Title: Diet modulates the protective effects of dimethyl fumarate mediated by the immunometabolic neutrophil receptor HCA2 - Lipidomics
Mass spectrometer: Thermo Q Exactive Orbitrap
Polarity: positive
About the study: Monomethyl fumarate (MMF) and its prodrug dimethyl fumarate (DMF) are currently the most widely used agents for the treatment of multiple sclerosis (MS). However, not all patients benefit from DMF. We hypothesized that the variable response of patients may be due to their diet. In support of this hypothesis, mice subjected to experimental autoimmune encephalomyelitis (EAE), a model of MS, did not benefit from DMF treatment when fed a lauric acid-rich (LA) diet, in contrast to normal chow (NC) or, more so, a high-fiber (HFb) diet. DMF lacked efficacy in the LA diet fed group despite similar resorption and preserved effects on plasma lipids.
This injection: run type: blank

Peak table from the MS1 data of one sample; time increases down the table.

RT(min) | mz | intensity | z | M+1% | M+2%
28.41 | 874.787 | 2.0e4 | - | - | -
28.44 | 447.346 | 3.7e4 | - | - | -
28.44 | 1184.760 | 2.4e4 | - | - | -
28.44 | 614.485 | 2.2e4 | - | - | -
28.44 | 723.842 | 1.9e4 | - | - | -
28.46 | 1236.737 | 2.1e4 | - | - | -
28.46 | 901.810 | 2.1e4 | - | - | -
28.46 | 483.460 | 1.9e4 | - | - | -
28.48 | 441.298 | 2.9e4 | - | - | -
28.48 | 884.826 | 2.6e4 | - | - | -
28.48 | 424.364 | 2.0e4 | - | - | -
28.48 | 680.868 | 1.9e4 | - | - | -
28.48 | 843.832 | 1.9e4 | - | - | -
28.51 | 935.864 | 2.6e4 | - | - | -
28.51 | 750.797 | 2.4e4 | - | - | -
28.53 | 1059.793 | 4.1e4 | - | - | -
28.53 | 1125.811 | 2.6e4 | - | - | -
28.53 | 1130.790 | 2.3e4 | - | - | -
28.53 | 1043.806 | 2.0e4 | - | - | -
28.53 | 1052.772 | 1.7e4 | - | - | -
28.53 | 715.677 | 1.6e4 | - | - | -
28.55 | 954.758 | 2.7e4 | - | - | -
28.55 | 979.806 | 2.5e4 | - | - | -
28.55 | 930.779 | 2.4e4 | - | - | -
28.55 | 846.814 | 2.2e4 | - | - | -
28.55 | 873.838 | 1.9e4 | - | - | -
28.55 | 825.696 | 1.7e4 | - | - | -
28.55 | 855.743 | 1.5e4 | - | - | -
28.57 | 675.879 | 2.1e4 | - | - | -
28.57 | 540.449 | 1.9e4 | - | - | -
28.59 | 569.979 | 2.1e4 | - | - | -
28.59 | 924.773 | 2.0e4 | - | - | -
28.62 | 535.789 | 3.2e4 | - | - | -
28.62 | 816.842 | 2.5e4 | - | - | -
28.62 | 1198.777 | 2.2e4 | - | - | -
28.62 | 1223.282 | 2.0e4 | - | - | -
28.62 | 1118.757 | 1.9e4 | - | - | -
28.62 | 1022.827 | 1.7e4 | - | - | -
28.62 | 483.479 | 1.7e4 | - | - | -
28.62 | 523.517 | 1.6e4 | - | - | -
